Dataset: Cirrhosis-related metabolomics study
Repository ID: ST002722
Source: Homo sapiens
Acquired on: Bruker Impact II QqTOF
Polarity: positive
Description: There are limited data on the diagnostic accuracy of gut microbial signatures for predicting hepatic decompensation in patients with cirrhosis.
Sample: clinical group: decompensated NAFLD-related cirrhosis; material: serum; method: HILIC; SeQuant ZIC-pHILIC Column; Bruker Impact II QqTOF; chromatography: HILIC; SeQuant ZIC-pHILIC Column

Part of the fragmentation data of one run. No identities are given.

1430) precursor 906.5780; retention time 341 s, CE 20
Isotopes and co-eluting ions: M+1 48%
**above 25% of base peak** 496.3396	497.3427
**below 25%** 498.3459

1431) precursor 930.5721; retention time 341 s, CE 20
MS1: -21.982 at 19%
**above 25% of base peak** 496.3391
**below 25%** 468.3066	497.3435	498.3455	522.3552	524.3685

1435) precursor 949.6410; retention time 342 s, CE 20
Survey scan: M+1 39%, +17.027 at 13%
**above 25% of base peak** 496.3393	497.3424
**below 25%** 466.3151	467.3196	482.3234	482.3582	483.3479	483.3650	498.3459	520.3403	931.6249	932.6266	947.6440	949.6492

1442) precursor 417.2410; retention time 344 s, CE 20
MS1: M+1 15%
**above 25% of base peak** 155.0102

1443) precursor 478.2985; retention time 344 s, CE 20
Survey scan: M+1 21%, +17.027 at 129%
**above 25% of base peak** 104.1071
**below 25%** 86.0964	124.9995	184.0723	339.2892	341.3051	478.2951

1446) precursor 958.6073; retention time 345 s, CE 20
**above 25% of base peak** 496.3396	497.3426	524.3702
**below 25%** 522.3555	525.3754

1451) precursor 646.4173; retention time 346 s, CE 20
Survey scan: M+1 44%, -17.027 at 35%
**above 25% of base peak** 133.0853	184.0730	381.3147	399.3268	400.3273	415.3210	417.3367	418.3377	435.3483	453.3610	575.3621	593.3701	629.3870	630.3890	646.4163
**below 25%** 89.0593	382.3201	611.3774

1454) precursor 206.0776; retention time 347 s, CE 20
**above 25% of base peak** 118.0652	130.0658

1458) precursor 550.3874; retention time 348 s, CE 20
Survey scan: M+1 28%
**above 25% of base peak** 104.1072	184.0716	548.3700	550.3871
**below 25%** 185.0765	496.3397

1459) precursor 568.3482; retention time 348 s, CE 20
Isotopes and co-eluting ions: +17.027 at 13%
**above 25% of base peak** 104.1073	184.0720	356.2936	374.3054

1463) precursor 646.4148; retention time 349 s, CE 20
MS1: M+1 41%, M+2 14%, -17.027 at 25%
**above 25% of base peak** 184.0735	381.3157	399.3264	400.3294	415.3210	417.3352	453.3584	611.3782	629.3898	646.4153
**below 25%** 89.0595	382.3185	418.3420	435.3463	436.3495	557.3484	575.3552	593.3664	594.3684	630.3889	644.3967

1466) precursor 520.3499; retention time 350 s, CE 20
**above 25% of base peak** 104.1068	184.0722

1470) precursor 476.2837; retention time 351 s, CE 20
**above 25% of base peak** 98.9833	104.1069	155.0109	173.0205	287.2352	361.2744
**below 25%** 86.0971	184.0717	240.1000	269.2251	288.2370	289.2538	337.2732	339.2905	362.2807	363.2891	441.2404	459.2487

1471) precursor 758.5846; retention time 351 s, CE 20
**above 25% of base peak** 184.0724
**below 25%** 89.0587	103.0750	133.0857	185.0754	756.5534

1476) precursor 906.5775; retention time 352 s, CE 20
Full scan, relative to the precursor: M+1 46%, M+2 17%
**above 25% of base peak** 496.3402
**below 25%** 497.3430	498.3451

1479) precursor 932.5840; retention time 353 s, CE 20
**above 25% of base peak** 496.3391	497.3422
**below 25%** 498.3457	522.3549	524.3712	525.3736

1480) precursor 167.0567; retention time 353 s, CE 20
**above 25% of base peak** 124.0497	167.0554

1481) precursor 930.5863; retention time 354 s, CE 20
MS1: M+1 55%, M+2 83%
**above 25% of base peak** 496.3389	497.3428
**below 25%** 498.3461	522.3563	524.3699

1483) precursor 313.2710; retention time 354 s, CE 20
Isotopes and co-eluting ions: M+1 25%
**above 25% of base peak** 91.0543	313.2746

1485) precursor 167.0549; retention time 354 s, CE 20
**above 25% of base peak** 124.0507	167.0558

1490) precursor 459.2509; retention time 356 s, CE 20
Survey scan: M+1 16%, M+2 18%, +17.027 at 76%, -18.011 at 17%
**above 25% of base peak** 155.0082	342.3060	422.2780

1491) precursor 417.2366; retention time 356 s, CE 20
**above 25% of base peak** 95.0856	155.0092	263.2358

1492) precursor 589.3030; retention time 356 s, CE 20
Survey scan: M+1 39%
**above 25% of base peak** 357.2780	358.2828	462.2028	463.2095	464.2177	465.2222	574.3593	587.2847	589.3025
**below 25%** 104.1061	184.0703	587.3615

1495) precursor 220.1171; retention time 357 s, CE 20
**above 25% of base peak** 90.0549

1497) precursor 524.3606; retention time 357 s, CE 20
**above 25% of base peak** 104.1069	184.0723	522.3555
**below 25%** 185.0757

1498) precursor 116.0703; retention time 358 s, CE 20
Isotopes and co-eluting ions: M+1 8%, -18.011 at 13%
**above 25% of base peak** 98.0598	116.0710

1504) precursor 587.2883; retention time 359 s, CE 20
**above 25% of base peak** 357.2779	358.2817	462.2023	464.2155	585.2690	587.2844
**below 25%** 356.2666	463.2062	465.2254

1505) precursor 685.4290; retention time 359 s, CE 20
**above 25% of base peak** 184.0731	685.4324

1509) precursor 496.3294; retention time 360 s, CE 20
**above 25% of base peak** 104.1068	184.0721
**below 25%** 185.0755	478.3292

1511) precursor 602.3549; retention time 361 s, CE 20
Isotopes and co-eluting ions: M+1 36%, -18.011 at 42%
**above 25% of base peak** 341.3058	355.2647	356.2682	373.2733	374.2779	391.2854
**below 25%** 583.3214	588.3763

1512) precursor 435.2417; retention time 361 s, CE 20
**above 25% of base peak** 81.0691	95.0855	98.9838	155.0085	263.2364	265.2526	337.2731	338.2724	339.2871	417.2408	419.2553
**below 25%** 123.1168	173.0190	266.2841	420.2613

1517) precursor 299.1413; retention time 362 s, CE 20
**above 25% of base peak** 255.1139	299.1382

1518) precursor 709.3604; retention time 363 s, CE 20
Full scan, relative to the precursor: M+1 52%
**above 25% of base peak** 480.2757	498.2945	709.3610

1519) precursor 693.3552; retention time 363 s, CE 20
**above 25% of base peak** 133.0852	184.0737	464.2833	465.2876	482.2945	693.3634

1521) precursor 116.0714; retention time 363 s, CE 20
**above 25% of base peak** 70.0647	98.0602	116.0712

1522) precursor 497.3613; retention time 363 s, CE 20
**above 25% of base peak** 104.1068	184.0722
**below 25%** 185.0757	478.3287

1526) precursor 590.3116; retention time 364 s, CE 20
**above 25% of base peak** 464.2178	465.2240	466.2262	574.3649	587.2906	588.2906	590.3093

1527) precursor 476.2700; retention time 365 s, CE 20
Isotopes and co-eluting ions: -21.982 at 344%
**above 25% of base peak** 98.9844	104.1068	173.0195	269.2245	287.2370	361.2742
**below 25%** 86.0960	119.0847	184.0726	289.2477	363.2889	441.2417	459.2534

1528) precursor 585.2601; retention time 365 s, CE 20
**above 25% of base peak** 357.2780	583.2576	585.2681
**below 25%** 355.2625	358.2834	373.2734	375.2866	462.2029	463.2065	464.2131

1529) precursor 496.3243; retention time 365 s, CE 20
**above 25% of base peak** 104.1068	184.0722
**below 25%** 185.0755	478.3295

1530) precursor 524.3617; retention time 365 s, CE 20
**above 25% of base peak** 104.1068	184.0723	522.3557
**below 25%** 185.0758

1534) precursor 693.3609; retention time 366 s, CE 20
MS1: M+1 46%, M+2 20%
**above 25% of base peak** 464.2836	465.2864	482.2971	693.3660
**below 25%** 184.0722	500.3066

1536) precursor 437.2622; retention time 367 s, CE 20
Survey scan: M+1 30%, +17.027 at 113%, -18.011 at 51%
**above 25% of base peak** 81.0692	97.1001	98.9846	109.1007	155.0093	173.0209	184.0720	263.2336	265.2513	337.2716	338.2768	339.2869	340.2953	417.2381	419.2513
**below 25%** 266.2816

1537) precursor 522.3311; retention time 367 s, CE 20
**above 25% of base peak** 104.1067	184.0721
**below 25%** 185.0752	520.3392

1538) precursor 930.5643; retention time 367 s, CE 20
**above 25% of base peak** 496.3396
**below 25%** 497.3425	522.3552	524.3704

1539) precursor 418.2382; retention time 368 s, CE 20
**above 25% of base peak** 155.0101

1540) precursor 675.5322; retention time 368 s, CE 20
**above 25% of base peak** 184.0724	675.5422

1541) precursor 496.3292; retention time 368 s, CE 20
**above 25% of base peak** 104.1067	184.0720
**below 25%** 185.0755	478.3281

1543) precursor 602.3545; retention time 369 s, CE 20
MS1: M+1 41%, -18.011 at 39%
**above 25% of base peak** 341.3033	355.2618	373.2725	391.2873	602.3552
**below 25%** 356.2630	374.2753	409.2971	549.2977	567.3158	583.3251

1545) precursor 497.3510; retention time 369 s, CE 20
**above 25% of base peak** 104.1068	184.0722
**below 25%** 185.0754	478.3293

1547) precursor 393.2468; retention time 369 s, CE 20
**above 25% of base peak** 155.0093
**below 25%** 71.0857	98.9843	239.2365

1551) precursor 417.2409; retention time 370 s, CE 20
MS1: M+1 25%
**above 25% of base peak** 155.0091

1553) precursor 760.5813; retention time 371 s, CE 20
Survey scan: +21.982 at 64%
**above 25% of base peak** 184.0723	758.5693	760.5793
**below 25%** 185.0764

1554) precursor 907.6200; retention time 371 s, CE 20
**above 25% of base peak** 496.3399	497.3438
**below 25%** 498.3456

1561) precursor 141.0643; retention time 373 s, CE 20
**above 25% of base peak** 141.0635

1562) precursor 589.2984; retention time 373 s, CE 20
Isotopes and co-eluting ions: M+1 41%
**above 25% of base peak** 464.2158	465.2200	587.2844	589.2990
**below 25%** 357.2778	463.2085	466.2295

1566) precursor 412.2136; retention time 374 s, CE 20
**above 25% of base peak** 98.9834	155.0099	184.0737	299.1378	313.2724	314.2794	393.2365

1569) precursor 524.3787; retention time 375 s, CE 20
**above 25% of base peak** 104.1067	184.0720	522.3550
**below 25%** 185.0752	506.3603

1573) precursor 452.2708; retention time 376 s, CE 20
**above 25% of base peak** 98.9840	155.0094	263.2368	337.2729	339.2886	417.2404	419.2551
**below 25%** 81.0689	83.0851	95.0853	104.1069	109.1012	121.1003	123.1163	173.0200	245.2266	265.2511	338.2760	340.2919	414.3020	418.2422	420.2579

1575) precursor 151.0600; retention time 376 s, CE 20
**above 25% of base peak** 90.0550

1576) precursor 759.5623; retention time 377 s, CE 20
**above 25% of base peak** 184.0722	759.5726
**below 25%** 757.5580

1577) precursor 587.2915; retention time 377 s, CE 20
**above 25% of base peak** 357.2782	462.2021	463.2110	464.2191	465.2245	585.2692	587.2862

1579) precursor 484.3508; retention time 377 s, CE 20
**above 25% of base peak** 104.1071	482.3605
**below 25%** 86.0962	105.1104	184.0728	482.3241
